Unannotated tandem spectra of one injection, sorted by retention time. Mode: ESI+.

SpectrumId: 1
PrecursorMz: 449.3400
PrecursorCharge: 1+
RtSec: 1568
peaks:
  - [141.165, 144]
  - [291.208, 160]
  - [335.163, 371]
  - [361.258, 132]
  - [369.341, 134]
  - [389.231, 368]
  - [391.240, 233]
  - [413.309, 136]
  - [431.350, 999]
  - [432.262, 228]

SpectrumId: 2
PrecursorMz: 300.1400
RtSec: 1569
peaks:
  - [199.009, 433]
  - [200.116, 333]
  - [226.120, 83]
  - [240.196, 243]
  - [241.222, 100]
  - [254.265, 135]
  - [258.155, 183]
  - [264.091, 90]
  - [282.161, 800]
  - [283.179, 999]

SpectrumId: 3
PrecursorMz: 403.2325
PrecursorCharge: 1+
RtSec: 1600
peaks:
  - [273.062, 39]
  - [283.298, 999]
  - [284.310, 253]
  - [329.149, 474]
  - [343.282, 38]
  - [361.255, 41]
  - [367.339, 31]
  - [384.422, 86]
  - [385.291, 237]
  - [386.215, 61]

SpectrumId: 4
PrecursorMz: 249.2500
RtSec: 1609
peaks:
  - [118.120, 288]
  - [132.124, 999]
  - [231.139, 104]

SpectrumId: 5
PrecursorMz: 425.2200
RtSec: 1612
peaks:
  - [281.152, 95]
  - [295.227, 105]
  - [337.211, 104]
  - [365.186, 999]
  - [366.104, 80]
  - [367.153, 120]
  - [383.372, 94]
  - [406.361, 165]
  - [407.320, 540]
  - [408.282, 225]

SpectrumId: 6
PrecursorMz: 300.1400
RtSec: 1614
peaks:
  - [199.084, 617]
  - [200.053, 292]
  - [229.210, 62]
  - [240.054, 203]
  - [254.133, 58]
  - [258.204, 90]
  - [258.984, 61]
  - [264.280, 74]
  - [282.126, 738]
  - [283.160, 999]

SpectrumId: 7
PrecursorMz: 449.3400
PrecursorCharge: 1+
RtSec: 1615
peaks:
  - [141.137, 177]
  - [291.143, 170]
  - [335.178, 370]
  - [361.338, 153]
  - [389.247, 306]
  - [391.257, 133]
  - [403.359, 143]
  - [413.324, 175]
  - [431.268, 999]
  - [432.224, 230]

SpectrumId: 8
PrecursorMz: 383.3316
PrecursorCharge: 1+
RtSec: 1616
peaks:
  - [157.096, 40]
  - [163.132, 36]
  - [253.145, 65]
  - [295.066, 58]
  - [323.225, 107]
  - [325.248, 33]
  - [327.140, 139]
  - [365.258, 433]
  - [366.243, 39]
  - [383.334, 999]

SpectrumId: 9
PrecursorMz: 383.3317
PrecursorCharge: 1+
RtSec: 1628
peaks:
  - [123.052, 81]
  - [157.173, 75]
  - [239.173, 78]
  - [253.155, 134]
  - [295.160, 86]
  - [323.273, 184]
  - [325.266, 93]
  - [327.136, 344]
  - [337.256, 78]
  - [365.255, 999]

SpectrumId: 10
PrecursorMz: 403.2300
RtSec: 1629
peaks:
  - [273.129, 28]
  - [283.285, 999]
  - [284.304, 223]
  - [329.118, 484]
  - [342.992, 47]
  - [361.280, 65]
  - [367.292, 37]
  - [384.261, 72]
  - [385.302, 211]
  - [386.178, 38]

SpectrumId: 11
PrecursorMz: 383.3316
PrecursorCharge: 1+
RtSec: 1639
peaks:
  - [157.134, 87]
  - [239.268, 104]
  - [247.280, 93]
  - [253.172, 157]
  - [295.185, 111]
  - [311.291, 88]
  - [323.199, 211]
  - [327.146, 359]
  - [337.166, 104]
  - [365.281, 999]

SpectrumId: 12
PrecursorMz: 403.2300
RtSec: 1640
peaks:
  - [273.071, 44]
  - [283.273, 999]
  - [284.259, 243]
  - [329.091, 573]
  - [343.140, 56]
  - [345.157, 33]
  - [361.176, 48]
  - [384.296, 82]
  - [385.261, 219]
  - [386.242, 48]

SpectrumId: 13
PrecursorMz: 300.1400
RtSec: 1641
peaks:
  - [199.083, 474]
  - [200.108, 331]
  - [225.177, 70]
  - [240.255, 201]
  - [241.199, 89]
  - [244.172, 76]
  - [254.228, 86]
  - [258.214, 172]
  - [282.153, 958]
  - [283.132, 999]

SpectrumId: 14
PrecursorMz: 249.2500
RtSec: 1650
peaks:
  - [118.153, 272]
  - [132.127, 999]
  - [189.200, 30]
  - [231.145, 108]

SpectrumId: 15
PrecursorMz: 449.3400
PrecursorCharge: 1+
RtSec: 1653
peaks:
  - [141.112, 140]
  - [239.167, 172]
  - [290.185, 147]
  - [291.173, 214]
  - [335.152, 282]
  - [389.278, 294]
  - [391.233, 233]
  - [413.280, 176]
  - [431.299, 999]
  - [432.252, 236]

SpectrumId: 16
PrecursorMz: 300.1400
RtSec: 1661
peaks:
  - [199.099, 590]
  - [200.128, 354]
  - [225.270, 74]
  - [240.222, 244]
  - [243.141, 74]
  - [254.037, 137]
  - [258.172, 79]
  - [264.261, 84]
  - [282.161, 780]
  - [283.156, 999]

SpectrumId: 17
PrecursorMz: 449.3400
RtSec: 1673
peaks:
  - [141.133, 116]
  - [290.111, 107]
  - [291.130, 128]
  - [335.075, 195]
  - [389.254, 246]
  - [391.224, 134]
  - [413.177, 127]
  - [431.325, 710]
  - [432.331, 172]
  - [449.340, 999]

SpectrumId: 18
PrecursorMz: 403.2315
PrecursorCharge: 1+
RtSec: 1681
peaks:
  - [283.271, 999]
  - [284.283, 265]
  - [329.135, 501]
  - [343.173, 44]
  - [357.234, 27]
  - [361.262, 60]
  - [367.373, 38]
  - [384.340, 87]
  - [385.303, 200]
  - [386.203, 62]

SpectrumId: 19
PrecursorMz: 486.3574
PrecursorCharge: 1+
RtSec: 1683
peaks:
  - [248.939, 796]
  - [280.205, 713]
  - [283.261, 999]
  - [293.883, 642]
  - [326.191, 746]
  - [339.811, 711]
  - [340.251, 708]
  - [365.413, 806]
  - [370.116, 645]
  - [458.377, 644]

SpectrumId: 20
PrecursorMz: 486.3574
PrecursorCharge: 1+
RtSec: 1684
peaks:
  - [399.232, 999]
  - [401.171, 97]
  - [423.401, 64]
  - [426.194, 168]
  - [428.192, 88]
  - [444.234, 78]
  - [451.287, 142]
  - [467.545, 121]
  - [468.369, 604]
  - [469.367, 641]

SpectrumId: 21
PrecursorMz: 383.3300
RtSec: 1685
peaks:
  - [157.093, 101]
  - [247.286, 116]
  - [253.066, 173]
  - [295.200, 118]
  - [323.192, 287]
  - [325.019, 123]
  - [327.155, 236]
  - [347.297, 115]
  - [365.332, 999]
  - [366.295, 93]

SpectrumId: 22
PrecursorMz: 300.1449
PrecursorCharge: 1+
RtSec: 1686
peaks:
  - [199.061, 416]
  - [200.035, 325]
  - [240.184, 241]
  - [241.125, 87]
  - [254.209, 102]
  - [258.206, 149]
  - [264.222, 91]
  - [265.232, 83]
  - [282.196, 999]
  - [283.232, 857]

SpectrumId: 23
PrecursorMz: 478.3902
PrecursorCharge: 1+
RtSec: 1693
peaks:
  - [393.153, 151]
  - [418.366, 288]
  - [419.263, 201]
  - [420.219, 164]
  - [421.147, 203]
  - [443.328, 226]
  - [459.526, 243]
  - [460.460, 999]
  - [461.287, 854]
  - [478.396, 824]

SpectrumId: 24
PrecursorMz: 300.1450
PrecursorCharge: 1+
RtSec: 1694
peaks:
  - [169.118, 77]
  - [199.132, 442]
  - [200.025, 355]
  - [240.237, 141]
  - [242.090, 76]
  - [254.217, 115]
  - [265.211, 81]
  - [281.343, 76]
  - [282.183, 843]
  - [283.158, 999]

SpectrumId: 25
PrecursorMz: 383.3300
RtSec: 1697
peaks:
  - [247.127, 44]
  - [253.080, 55]
  - [295.226, 43]
  - [323.260, 123]
  - [327.059, 132]
  - [339.284, 44]
  - [347.360, 46]
  - [365.255, 413]
  - [366.187, 42]
  - [383.335, 999]

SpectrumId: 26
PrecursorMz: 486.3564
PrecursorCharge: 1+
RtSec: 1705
peaks:
  - [90.950, 400]
  - [102.126, 488]
  - [133.085, 543]
  - [167.019, 425]
  - [175.000, 540]
  - [181.081, 461]
  - [283.267, 999]
  - [317.292, 425]
  - [405.751, 432]
  - [468.682, 509]

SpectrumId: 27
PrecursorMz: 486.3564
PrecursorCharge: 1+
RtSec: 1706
peaks:
  - [283.229, 61]
  - [399.168, 999]
  - [401.067, 128]
  - [426.247, 132]
  - [428.262, 135]
  - [440.197, 59]
  - [451.226, 66]
  - [468.351, 504]
  - [469.257, 386]
  - [486.362, 797]

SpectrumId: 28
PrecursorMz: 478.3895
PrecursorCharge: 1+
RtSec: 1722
peaks:
  - [393.201, 161]
  - [418.202, 322]
  - [419.145, 233]
  - [420.167, 174]
  - [421.146, 175]
  - [442.343, 148]
  - [443.204, 223]
  - [460.352, 595]
  - [461.235, 939]
  - [478.385, 999]

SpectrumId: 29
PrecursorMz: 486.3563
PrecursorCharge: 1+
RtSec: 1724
peaks:
  - [95.085, 324]
  - [187.132, 456]
  - [234.916, 344]
  - [236.830, 329]
  - [272.264, 337]
  - [278.839, 351]
  - [283.264, 999]
  - [311.297, 754]
  - [324.005, 368]
  - [343.125, 483]

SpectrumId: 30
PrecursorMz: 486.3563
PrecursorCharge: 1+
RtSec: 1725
peaks:
  - [255.221, 57]
  - [399.286, 999]
  - [400.996, 150]
  - [426.230, 138]
  - [428.302, 127]
  - [450.299, 111]
  - [451.297, 104]
  - [467.268, 103]
  - [468.414, 588]
  - [469.277, 396]

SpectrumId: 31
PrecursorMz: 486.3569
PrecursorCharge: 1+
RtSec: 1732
peaks:
  - [104.993, 520]
  - [106.049, 551]
  - [133.088, 501]
  - [181.083, 560]
  - [265.140, 831]
  - [283.265, 999]
  - [311.294, 567]
  - [402.316, 429]

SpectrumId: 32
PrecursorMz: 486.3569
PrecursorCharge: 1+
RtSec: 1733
peaks:
  - [382.243, 57]
  - [399.281, 999]
  - [401.232, 168]
  - [426.300, 152]
  - [428.157, 142]
  - [442.306, 63]
  - [451.141, 101]
  - [458.465, 57]
  - [468.345, 470]
  - [469.276, 628]

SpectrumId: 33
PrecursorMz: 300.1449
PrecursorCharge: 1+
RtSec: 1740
peaks:
  - [199.119, 370]
  - [200.166, 315]
  - [239.956, 269]
  - [242.205, 79]
  - [254.235, 97]
  - [258.320, 116]
  - [265.236, 104]
  - [272.072, 95]
  - [282.156, 739]
  - [283.143, 999]

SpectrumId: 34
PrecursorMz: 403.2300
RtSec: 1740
peaks:
  - [283.264, 999]
  - [284.267, 162]
  - [384.229, 52]

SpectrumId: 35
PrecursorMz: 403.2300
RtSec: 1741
peaks:
  - [283.283, 999]
  - [284.276, 225]
  - [329.126, 175]
  - [343.218, 23]
  - [345.198, 22]
  - [361.144, 24]
  - [384.319, 46]
  - [385.255, 89]
  - [386.217, 27]

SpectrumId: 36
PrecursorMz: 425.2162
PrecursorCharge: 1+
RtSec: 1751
peaks:
  - [123.038, 86]
  - [237.249, 71]
  - [267.134, 79]
  - [295.164, 110]
  - [337.190, 103]
  - [365.218, 999]
  - [367.238, 153]
  - [406.368, 126]
  - [407.274, 587]
  - [408.291, 195]

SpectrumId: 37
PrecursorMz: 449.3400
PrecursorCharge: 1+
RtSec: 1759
peaks:
  - [239.259, 125]
  - [290.172, 138]
  - [291.178, 133]
  - [335.219, 331]
  - [361.315, 145]
  - [389.234, 386]
  - [391.217, 239]
  - [405.333, 108]
  - [431.272, 999]
  - [432.341, 212]

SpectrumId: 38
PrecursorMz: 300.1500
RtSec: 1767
peaks:
  - [199.013, 647]
  - [200.178, 325]
  - [212.104, 69]
  - [237.130, 89]
  - [240.182, 302]
  - [254.244, 120]
  - [258.127, 96]
  - [281.336, 79]
  - [282.209, 999]
  - [283.128, 866]

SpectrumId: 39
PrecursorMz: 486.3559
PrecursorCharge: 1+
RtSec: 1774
peaks:
  - [123.043, 380]
  - [156.101, 480]
  - [215.129, 470]
  - [232.015, 318]
  - [279.961, 419]
  - [283.262, 999]
  - [311.296, 554]
  - [329.170, 678]

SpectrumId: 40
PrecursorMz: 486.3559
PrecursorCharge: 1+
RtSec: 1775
peaks:
  - [283.316, 64]
  - [399.236, 999]
  - [401.245, 183]
  - [426.199, 157]
  - [428.283, 154]
  - [451.274, 119]
  - [467.428, 84]
  - [468.403, 485]
  - [469.326, 568]
  - [477.348, 69]

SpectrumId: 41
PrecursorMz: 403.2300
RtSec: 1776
peaks:
  - [283.279, 999]
  - [284.270, 228]
  - [329.125, 190]
  - [343.247, 20]
  - [361.196, 21]
  - [384.294, 30]
  - [385.307, 97]
  - [386.302, 21]

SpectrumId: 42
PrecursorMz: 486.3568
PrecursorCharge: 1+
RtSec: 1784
peaks:
  - [399.276, 999]
  - [401.020, 146]
  - [423.312, 77]
  - [426.252, 155]
  - [428.193, 127]
  - [441.351, 83]
  - [442.265, 76]
  - [450.159, 80]
  - [468.339, 402]
  - [469.259, 486]

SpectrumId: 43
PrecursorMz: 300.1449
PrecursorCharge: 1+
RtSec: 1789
peaks:
  - [199.062, 452]
  - [200.124, 326]
  - [240.230, 230]
  - [241.198, 67]
  - [243.261, 68]
  - [254.234, 89]
  - [258.188, 104]
  - [264.094, 81]
  - [282.172, 692]
  - [283.118, 999]

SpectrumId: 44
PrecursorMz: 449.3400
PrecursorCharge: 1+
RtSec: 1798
peaks:
  - [141.023, 120]
  - [291.219, 200]
  - [335.090, 355]
  - [361.235, 138]
  - [389.128, 401]
  - [391.082, 280]
  - [413.379, 193]
  - [430.423, 166]
  - [431.294, 999]
  - [432.223, 231]

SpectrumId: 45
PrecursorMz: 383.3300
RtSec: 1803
peaks:
  - [157.119, 110]
  - [253.082, 241]
  - [295.171, 221]
  - [309.075, 116]
  - [323.248, 300]
  - [325.268, 124]
  - [327.084, 264]
  - [337.239, 111]
  - [365.205, 999]
  - [366.262, 108]

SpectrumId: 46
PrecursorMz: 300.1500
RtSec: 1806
peaks:
  - [199.063, 515]
  - [200.096, 353]
  - [240.244, 251]
  - [254.256, 127]
  - [258.124, 174]
  - [264.154, 101]
  - [265.231, 97]
  - [273.298, 87]
  - [282.173, 667]
  - [283.146, 999]

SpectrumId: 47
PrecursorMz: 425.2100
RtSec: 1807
peaks:
  - [123.042, 72]
  - [267.192, 69]
  - [295.090, 94]
  - [337.271, 70]
  - [365.155, 999]
  - [367.146, 112]
  - [389.235, 96]
  - [406.401, 133]
  - [407.298, 415]
  - [408.327, 182]

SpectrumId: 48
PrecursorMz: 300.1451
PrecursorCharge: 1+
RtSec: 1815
peaks:
  - [199.035, 531]
  - [200.074, 397]
  - [240.225, 246]
  - [242.196, 102]
  - [254.052, 201]
  - [258.105, 183]
  - [265.218, 112]
  - [271.852, 114]
  - [282.049, 942]
  - [283.184, 999]

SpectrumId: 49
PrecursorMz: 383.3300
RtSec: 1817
peaks:
  - [123.108, 100]
  - [247.213, 87]
  - [253.270, 169]
  - [295.120, 141]
  - [309.293, 84]
  - [323.190, 336]
  - [325.085, 94]
  - [327.107, 245]
  - [365.260, 999]
  - [366.293, 86]

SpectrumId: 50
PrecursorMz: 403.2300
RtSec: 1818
peaks:
  - [283.298, 999]
  - [284.274, 233]
  - [329.121, 264]
  - [343.182, 41]
  - [361.197, 21]
  - [384.350, 57]
  - [385.319, 126]
  - [386.240, 24]

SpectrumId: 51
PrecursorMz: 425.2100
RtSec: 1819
peaks:
  - [295.167, 90]
  - [337.266, 96]
  - [365.222, 999]
  - [366.236, 73]
  - [367.254, 106]
  - [383.263, 72]
  - [389.249, 95]
  - [406.462, 145]
  - [407.343, 512]
  - [408.409, 221]

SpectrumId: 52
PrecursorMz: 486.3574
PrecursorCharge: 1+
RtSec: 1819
peaks:
  - [91.077, 631]
  - [142.091, 575]
  - [248.133, 592]
  - [265.144, 835]
  - [283.263, 999]
  - [357.022, 622]
  - [421.199, 797]

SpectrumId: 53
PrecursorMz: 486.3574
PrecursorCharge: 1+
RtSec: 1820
peaks:
  - [399.316, 999]
  - [401.130, 166]
  - [426.219, 192]
  - [428.283, 151]
  - [442.297, 78]
  - [450.215, 70]
  - [451.274, 146]
  - [468.353, 566]
  - [469.302, 535]
  - [477.860, 69]

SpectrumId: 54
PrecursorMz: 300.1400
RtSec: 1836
peaks:
  - [199.097, 427]
  - [200.153, 356]
  - [240.174, 265]
  - [254.258, 85]
  - [258.236, 102]
  - [264.128, 95]
  - [265.231, 117]
  - [272.328, 83]
  - [282.260, 694]
  - [283.155, 999]

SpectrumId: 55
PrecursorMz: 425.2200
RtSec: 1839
peaks:
  - [295.145, 149]
  - [337.300, 91]
  - [364.401, 67]
  - [365.233, 999]
  - [367.169, 101]
  - [379.332, 68]
  - [381.183, 72]
  - [406.428, 141]
  - [407.304, 579]
  - [408.284, 202]

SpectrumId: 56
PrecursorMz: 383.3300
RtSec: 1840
peaks:
  - [123.031, 91]
  - [157.099, 97]
  - [163.164, 97]
  - [253.023, 183]
  - [295.146, 149]
  - [301.286, 101]
  - [323.216, 210]
  - [325.193, 91]
  - [327.086, 233]
  - [365.292, 999]

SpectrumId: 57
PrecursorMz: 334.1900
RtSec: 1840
peaks:
  - [99.044, 62]
  - [104.992, 999]
  - [119.086, 43]
  - [215.129, 888]
  - [241.272, 107]
  - [249.950, 46]
  - [310.888, 41]
  - [316.190, 56]
  - [316.223, 51]
  - [334.190, 530]

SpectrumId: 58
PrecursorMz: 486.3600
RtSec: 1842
peaks:
  - [106.050, 546]
  - [122.155, 533]
  - [123.043, 640]
  - [187.971, 512]
  - [194.096, 515]
  - [255.234, 507]
  - [283.266, 999]
  - [343.126, 518]
  - [385.828, 521]
  - [478.238, 451]

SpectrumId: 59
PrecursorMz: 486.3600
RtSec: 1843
peaks:
  - [398.465, 88]
  - [399.245, 999]
  - [401.120, 141]
  - [426.130, 191]
  - [427.140, 70]
  - [428.165, 125]
  - [451.307, 117]
  - [467.440, 94]
  - [468.368, 441]
  - [469.328, 519]

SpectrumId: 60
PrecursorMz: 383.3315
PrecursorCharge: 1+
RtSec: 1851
peaks:
  - [137.084, 95]
  - [247.229, 109]
  - [253.137, 169]
  - [295.223, 182]
  - [309.258, 99]
  - [323.290, 241]
  - [325.253, 98]
  - [327.114, 256]
  - [347.325, 104]
  - [365.232, 999]

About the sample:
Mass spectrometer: LTQ Velos ETD
Method: LC-MS/MS lipidomics positive mode
Run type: blank
Project: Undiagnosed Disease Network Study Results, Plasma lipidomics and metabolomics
